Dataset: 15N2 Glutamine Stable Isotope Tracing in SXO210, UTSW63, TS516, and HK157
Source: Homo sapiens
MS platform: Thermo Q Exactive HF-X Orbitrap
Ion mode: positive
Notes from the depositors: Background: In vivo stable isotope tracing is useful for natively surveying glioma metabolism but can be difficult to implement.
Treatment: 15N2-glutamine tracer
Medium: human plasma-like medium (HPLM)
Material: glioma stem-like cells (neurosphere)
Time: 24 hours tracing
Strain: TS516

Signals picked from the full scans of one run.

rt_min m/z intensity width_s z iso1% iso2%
13.22 336.943 2.9e4 34 - - -
13.22 142.086 2.8e4 7 - - -
13.22 281.050 2.8e4 23 - - -
13.24 145.007 4.2e4 46 - - -
13.24 299.060 3.4e4 69 - - -
13.24 118.065 3.0e4 18 - - -
13.24 449.113 2.9e4 22 - - -
13.24 240.094 2.9e4 40 - - -
13.24 260.906 2.6e4 8 - - -
13.26 338.340 2.4e4 15 - - -
13.26 371.996 2.4e4 14 - - -
13.28 477.872 4.3e4 56 - - -
13.28 132.084 3.4e4 13 - - -
13.28 383.216 3.4e4 51 - - -
13.28 122.088 2.9e4 43 - - -
13.28 275.923 2.6e4 29 - - -
13.28 353.933 2.6e4 22 - - -
13.28 460.821 2.3e4 15 - - -
13.28 220.925 2.3e4 16 - - -
13.28 171.132 2.2e4 12 - - -
13.30 132.076 9.1e4 6 - - -
13.30 190.107 7.3e4 188 - - -
13.30 318.933 3.3e4 22 - - -
13.30 105.042 2.9e4 14 - - -
13.30 542.813 2.8e4 7 - - -
13.30 337.941 2.7e4 36 - - -
13.32 200.058 4.2e4 19 - - -
13.32 454.856 3.2e4 49 - - -
13.32 188.175 2.2e4 12 - - -
13.32 338.936 2.1e4 12 - - -
13.34 245.070 4.0e4 21 - - -
13.34 434.866 3.8e4 60 - - -
13.34 144.982 3.6e4 9 - - -
13.34 158.012 3.6e4 26 - - -
13.34 143.106 3.1e4 15 - - -
13.34 473.900 2.8e4 15 - - -
13.34 123.079 2.3e4 7 - - -
13.34 296.101 2.2e4 7 - - -
13.36 204.097 3.0e4 11 - - -
13.36 476.795 2.8e4 19 - - -
13.36 148.060 2.4e4 19 - - -
13.38 224.062 3.7e4 27 - - -
13.38 400.886 3.3e4 15 - - -
13.38 309.087 2.6e4 16 - - -
13.38 276.195 2.4e4 18 - - -
13.40 74.060 1.1e5 20 - - -
13.40 93.021 3.9e4 29 - - -
13.42 91.054 2.0e5 82 - - -
13.42 113.070 4.4e4 13 - - -
13.42 299.923 3.6e4 14 - - -
13.42 545.996 2.9e4 41 - - -
13.42 120.966 2.2e4 6 - - -
13.44 224.837 8.5e4 34 - - -
13.44 404.175 3.5e4 29 - - -
13.44 185.986 2.9e4 42 - - -
13.44 386.152 2.7e4 21 - - -
13.44 420.922 2.3e4 15 - - -
13.45 378.899 9.5e4 140 - - -
13.45 104.107 5.3e4 11 - - -
13.45 75.056 5.3e4 9 - - -
13.45 370.981 5.1e4 20 - - -
13.45 228.231 4.4e4 69 - - -
13.45 83.061 3.8e4 14 - - -
13.45 432.085 3.6e4 47 - - -
13.45 208.934 2.7e4 32 - - -
13.45 160.096 2.6e4 5 - - -
13.45 85.051 2.5e4 50 - - -
13.47 86.060 1.4e5 144 - - -
13.47 153.063 5.9e4 19 - - -
13.47 461.898 5.3e4 76 - - -
13.47 197.016 4.7e4 81 - - -
13.47 260.906 4.0e4 5 - - -
13.47 314.145 3.3e4 32 - - -
13.47 156.990 3.3e4 23 - - -
13.47 658.787 2.8e4 8 - - -
13.47 355.010 2.5e4 27 - - -
13.47 438.883 2.3e4 22 - - -
13.49 166.107 2.6e5 227 - - -
13.49 130.097 1.7e5 23 - - -
13.49 340.949 9.7e4 42 - - -
13.49 572.826 7.4e4 12 - - -
13.49 465.142 6.9e4 82 - - -
13.49 162.076 5.2e4 104 - - -
13.49 470.850 5.0e4 20 - - -
13.49 98.060 4.4e4 11 - - -
13.49 125.107 4.0e4 12 - - -
13.49 274.943 3.3e4 11 - - -
13.49 206.066 3.2e4 72 - - -
13.49 171.131 2.8e4 13 - - -
13.49 114.102 2.7e4 12 - - -
13.49 129.102 2.4e4 15 - - -
13.49 786.781 2.4e4 43 - - -
13.49 121.101 2.1e4 26 - - -
13.51 158.092 1.7e5 20 - - -
13.51 257.967 1.4e5 98 - - -
13.51 297.959 8.5e4 19 - - -
13.51 256.983 8.4e4 21 - - -
13.51 74.097 7.4e4 50 - - -
13.51 87.055 5.4e4 12 - - -
13.51 262.977 5.3e4 68 - - -
13.51 376.837 5.1e4 53 - - -
13.51 129.065 4.8e4 18 - - -
13.51 250.037 3.6e4 9 - - -
13.51 172.116 2.4e4 21 - - -
13.53 175.122 2.7e5 11 - - -
13.53 175.124 1.5e5 14 - - -
13.53 175.106 5.3e4 13 - - -
13.53 382.875 3.5e4 23 - - -
13.53 97.076 3.4e4 37 - - -
13.53 676.797 3.2e4 69 - - -
13.53 412.887 2.8e4 32 - - -
13.53 115.086 2.7e4 25 - - -
13.53 172.096 2.6e4 18 - - -
13.53 390.981 2.6e4 16 - - -
13.55 468.853 2.5e5 170 - - -
13.55 136.061 2.1e5 88 - - -
13.55 176.115 1.5e5 21 - - -
13.55 183.061 6.3e4 23 - - -
13.55 373.097 4.5e4 92 - - -
13.55 164.091 3.9e4 85 - - -
13.55 207.158 3.4e4 58 - - -
13.55 517.863 2.7e4 44 - - -
13.55 456.811 2.5e4 28 - - -
13.55 276.906 2.2e4 9 - - -
13.57 371.100 2.0e5 234 - - -
13.57 175.123 1.8e5 22 - - -
13.57 175.075 1.3e5 13 - - -
13.57 114.055 6.1e4 30 - - -
13.57 175.132 4.5e4 18 - - -
13.57 510.837 3.8e4 47 - - -
13.57 558.787 3.8e4 67 - - -
13.57 810.740 3.4e4 28 - - -
13.57 454.867 3.2e4 35 - - -
13.57 313.112 3.0e4 51 - - -
13.57 300.859 2.9e4 123 - - -
13.57 175.109 2.8e4 19 - - -
13.57 296.101 2.8e4 7 - - -
13.57 239.105 2.6e4 8 - - -
13.57 722.739 2.6e4 12 - - -
13.57 132.084 2.2e4 16 - - -
13.59 391.910 1.3e5 159 - - -
13.59 112.086 1.3e5 366 - - -
13.59 369.121 1.2e5 125 1 20 -
13.59 170.096 5.6e4 40 - - -
13.59 109.076 5.5e4 37 - - -
13.59 455.813 4.0e4 7 - - -
13.59 139.050 3.6e4 9 - - -
13.59 542.813 3.6e4 14 - - -
13.59 460.821 3.6e4 34 - - -
13.59 175.127 3.5e4 16 - - -
13.59 318.933 2.5e4 7 - - -
13.59 175.137 2.4e4 7 - - -
13.61 170.128 3.1e5 234 - - -
13.61 335.944 2.3e5 132 - - -
13.61 175.126 9.7e4 12 - - -
13.61 257.932 9.4e4 11 - - -
13.61 375.902 7.6e4 21 - - -
13.61 233.967 5.3e4 36 - - -
13.61 197.100 5.2e4 21 - - -
13.61 195.087 2.5e4 20 - - -
13.61 574.761 2.3e4 7 - - -
13.63 296.925 7.7e4 55 - - -
13.63 193.001 6.4e4 84 - - -
13.63 554.814 6.2e4 68 - - -
13.63 312.899 6.0e4 43 - - -
13.63 149.044 4.5e4 26 - - -
13.63 157.108 3.7e4 13 - - -
13.63 124.085 3.6e4 9 - - -
13.63 322.076 2.9e4 19 - - -
13.63 124.058 2.8e4 13 - - -
13.63 330.072 2.2e4 16 - - -
13.63 511.855 2.1e4 7 - - -
13.65 175.161 1.2e5 14 - - -
13.65 262.887 5.6e4 9 - - -
13.65 237.115 4.7e4 41 - - -
13.65 310.200 4.7e4 56 - - -
13.65 360.863 4.1e4 48 - - -
13.65 690.793 3.6e4 30 - - -
13.65 356.891 3.5e4 19 - - -
13.65 422.862 2.3e4 68 - - -
13.67 122.096 3.8e4 56 - - -
13.67 826.713 3.6e4 48 - - -
13.67 149.059 2.7e4 29 - - -
13.67 239.148 2.7e4 12 - - -
13.67 104.107 2.5e4 15 - - -
13.67 97.064 2.5e4 19 - - -
13.67 354.954 2.3e4 12 - - -
13.67 93.021 2.3e4 11 - - -
13.67 416.912 2.3e4 22 - - -
13.69 357.925 6.0e4 88 - - -
13.69 222.984 4.4e4 68 - - -
13.69 118.063 4.1e4 21 - - -
13.69 394.946 3.6e4 84 - - -
13.69 299.922 3.5e4 13 - - -
13.69 204.097 3.5e4 13 - - -
13.69 281.050 3.2e4 12 - - -
13.69 260.906 3.2e4 55 - - -
13.69 439.838 3.1e4 7 - - -
13.69 276.977 2.5e4 12 - - -
13.71 357.980 5.7e4 79 - - -
13.71 588.799 3.8e4 28 - - -
13.71 180.903 3.7e4 9 - - -
13.71 398.849 3.3e4 20 - - -
13.71 93.070 2.5e4 20 - - -
13.73 431.083 1.3e5 146 - - -
13.73 281.037 4.1e4 19 - - -
13.73 72.044 4.0e4 9 - - -
13.73 180.086 3.9e4 32 - - -
13.73 139.050 2.4e4 15 - - -
13.73 159.112 2.3e4 26 - - -
13.75 137.132 1.5e5 289 - - -
13.75 297.081 4.4e4 40 - - -
13.75 341.017 4.3e4 51 - - -
13.75 223.080 4.0e4 55 - - -
13.75 668.813 3.9e4 57 - - -
13.75 373.954 3.4e4 49 - - -
13.75 432.886 3.4e4 41 - - -
13.75 169.133 3.2e4 21 - - -
13.75 142.044 2.4e4 12 - - -
13.75 102.013 2.4e4 6 - - -
13.75 545.996 2.4e4 13 - - -
13.77 454.813 1.1e5 125 - - -
13.77 299.977 1.1e5 94 - - -
13.77 293.987 1.0e5 63 - - -
13.77 385.152 9.9e4 108 - - -
13.77 315.969 8.6e4 90 - - -
13.77 145.097 5.3e4 28 - - -
13.77 311.133 4.2e4 47 - - -
13.77 388.991 4.2e4 27 - - -
13.77 404.175 3.8e4 16 - - -
13.77 168.945 3.2e4 13 - - -
13.77 309.087 2.6e4 11 - - -
13.77 276.195 2.2e4 13 - - -
13.79 464.141 1.9e5 234 - - -
13.79 280.982 1.3e5 126 - - -
13.79 311.943 1.2e5 127 - - -
13.79 409.920 1.1e5 88 - - -
13.79 476.795 3.4e4 50 - - -
13.79 143.106 3.4e4 54 - - -
13.79 184.073 3.3e4 14 - - -
13.79 228.195 3.1e4 65 - - -
13.79 116.107 2.7e4 6 - - -
13.79 178.035 2.1e4 16 - - -
13.80 383.216 3.8e4 54 - - -
13.80 112.112 2.9e4 26 - - -
13.80 274.943 2.7e4 44 - - -
13.80 172.116 2.3e4 9 - - -
13.82 132.076 1.4e5 5 - - -
13.82 473.899 3.9e4 15 - - -
13.82 117.065 3.6e4 30 - - -
13.82 337.941 2.2e4 43 - - -
13.82 372.070 2.2e4 23 - - -
13.84 158.012 3.5e4 11 - - -
13.84 195.122 3.4e4 99 - - -
13.84 390.981 2.3e4 8 - - -
13.86 179.060 2.0e5 67 - - -
13.86 352.920 1.1e5 80 - - -
13.86 346.981 6.8e4 70 - - -
13.86 122.056 5.7e4 12 - - -
13.86 296.101 3.2e4 22 - - -
13.86 337.933 2.7e4 22 - - -
13.88 223.063 1.7e5 117 - - -
13.88 281.966 1.5e5 145 - - -
13.88 556.852 5.9e4 65 - - -
13.88 144.065 5.7e4 28 - - -
13.88 120.065 3.9e4 41 - - -
13.88 163.037 3.2e4 32 - - -
13.88 224.062 3.0e4 7 - - -
13.88 436.896 2.9e4 30 - - -
13.88 263.081 2.9e4 40 - - -
13.88 124.085 2.2e4 22 - - -
13.90 198.000 2.3e5 118 - - -
13.90 298.993 1.3e5 95 - - -
13.90 257.037 1.0e5 62 - - -
13.90 334.960 8.8e4 83 - - -
13.90 494.848 4.4e4 44 - - -
13.90 172.152 4.4e4 13 - - -
13.90 394.874 4.1e4 62 - - -
13.90 120.047 3.7e4 13 - - -
13.90 219.026 3.5e4 16 - - -
13.90 542.813 3.0e4 18 - - -
13.90 606.367 2.5e4 16 - - -
13.90 330.072 2.3e4 20 - - -
13.90 466.139 2.3e4 15 - - -
13.90 480.851 2.1e4 13 - - -
13.92 138.058 6.5e4 15 - - -
13.92 335.014 4.6e4 48 - - -
13.92 77.071 4.3e4 142 - - -
13.92 454.867 3.3e4 11 - - -
13.92 370.120 2.9e4 6 - - -
13.92 382.875 2.9e4 48 - - -
13.92 208.934 2.8e4 23 - - -
13.92 122.073 2.8e4 34 - - -
13.92 439.839 2.8e4 16 - - -
13.94 317.933 1.6e5 146 - - -
13.94 222.083 6.4e4 27 - - -
13.94 316.949 5.2e4 51 - - -
13.94 381.078 3.0e4 9 - - -
13.94 294.876 3.0e4 39 - - -
13.96 452.879 2.9e5 167 1 20 -
13.96 448.115 8.1e4 73 - - -
13.96 331.943 4.4e4 74 - - -
13.96 276.976 3.2e4 8 - - -
13.98 248.034 7.7e4 53 - - -
13.98 122.056 4.9e4 5 - - -
13.98 120.047 4.9e4 12 - - -
13.98 355.943 2.4e4 18 - - -
13.98 175.162 2.3e4 7 - - -
14.00 97.039 8.1e4 40 - - -
14.00 96.044 6.4e4 43 - - -
14.00 391.875 5.0e4 67 - - -
14.00 245.070 4.7e4 26 - - -
14.00 213.159 3.3e4 13 - - -
14.00 438.883 3.2e4 7 - - -
14.00 225.060 3.0e4 11 - - -
14.00 240.093 2.9e4 25 - - -
14.00 160.096 2.8e4 29 - - -
14.00 353.933 2.3e4 16 - - -
14.00 212.981 2.1e4 8 - - -
14.02 355.068 9.5e4 95 - - -
14.02 293.933 7.7e4 22 - - -
14.02 124.039 7.2e4 12 - - -
14.02 314.145 3.6e4 15 - - -
14.02 266.865 3.1e4 76 - - -
14.02 390.981 2.5e4 26 - - -
14.02 94.065 2.5e4 14 - - -
14.02 197.053 2.2e4 9 - - -
14.04 161.050 1.4e5 95 - - -
14.04 143.039 8.5e4 82 - - -
14.04 470.787 5.0e4 34 - - -
14.04 75.056 2.7e4 14 - - -
14.04 186.081 2.7e4 102 - - -
14.04 142.044 2.1e4 12 - - -
14.06 213.097 1.0e5 105 - - -
14.06 372.099 6.4e4 37 - - -
14.06 316.954 4.1e4 30 - - -
14.06 394.876 4.1e4 15 - - -
14.06 802.754 4.0e4 23 - - -
14.06 150.026 3.4e4 36 - - -
14.06 386.151 2.8e4 15 - - -
14.06 141.065 2.2e4 39 - - -
14.08 122.084 7.4e4 7 - - -
14.08 90.074 4.7e4 28 - - -
14.08 345.086 4.1e4 37 - - -
14.08 319.930 3.2e4 18 - - -
14.08 130.061 3.1e4 19 - - -
14.08 222.087 2.9e4 11 - - -
14.08 453.870 2.4e4 19 - - -
14.08 674.760 2.2e4 12 - - -
14.10 447.114 2.6e5 256 - - -
14.10 166.086 3.0e4 56 - - -
14.10 241.091 3.0e4 13 - - -
14.10 290.268 3.0e4 36 - - -
14.10 185.987 2.8e4 34 - - -
14.10 82.945 2.4e4 19 - - -
14.10 80.954 2.3e4 11 - - -
14.12 132.076 1.5e5 5 - - -
14.12 225.042 9.3e4 40 - - -
14.12 118.068 4.0e4 34 - - -
14.12 200.058 3.7e4 49 - - -
14.12 171.132 3.4e4 15 - - -
14.12 97.065 2.2e4 16 - - -
14.14 163.017 8.5e4 32 - - -
14.14 376.936 7.4e4 26 - - -
14.14 274.993 5.4e4 14 - - -
14.14 180.903 3.0e4 11 - - -
14.16 264.010 1.2e5 119 - - -
14.16 438.839 9.6e4 55 - - -
14.16 122.078 6.4e4 33 - - -
14.16 119.081 5.8e4 39 - - -
14.16 299.942 4.1e4 104 - - -
14.16 195.087 3.3e4 23 - - -
14.16 215.027 3.0e4 55 - - -
14.16 268.131 2.9e4 41 - - -
14.16 412.887 2.8e4 27 - - -
14.18 239.026 9.4e4 64 - - -
14.18 317.987 7.4e4 89 - - -
14.18 378.873 3.3e4 15 - - -
14.18 456.810 3.0e4 15 - - -
14.18 480.852 2.9e4 23 - - -
14.18 449.112 2.9e4 23 - - -
14.18 460.821 2.8e4 14 - - -
14.18 208.934 2.8e4 6 - - -
14.18 224.907 2.2e4 7 - - -
14.18 337.933 2.1e4 9 - - -
14.19 95.060 2.9e5 352 - - -
14.19 293.003 8.2e4 78 - - -
14.19 392.873 6.6e4 50 - - -
14.19 334.910 3.9e4 9 - - -
14.19 168.945 3.4e4 16 - - -
14.19 145.008 3.3e4 11 - - -
14.19 315.066 2.8e4 16 - - -
14.19 473.899 2.7e4 32 - - -
14.19 250.037 2.6e4 14 - - -
14.21 393.946 2.6e5 102 - - -
14.21 351.936 1.8e5 94 1 21 -
14.21 469.852 6.5e4 16 - - -
14.21 109.101 4.3e4 12 - - -
14.21 786.781 3.7e4 19 - - -
14.21 370.120 3.2e4 27 - - -
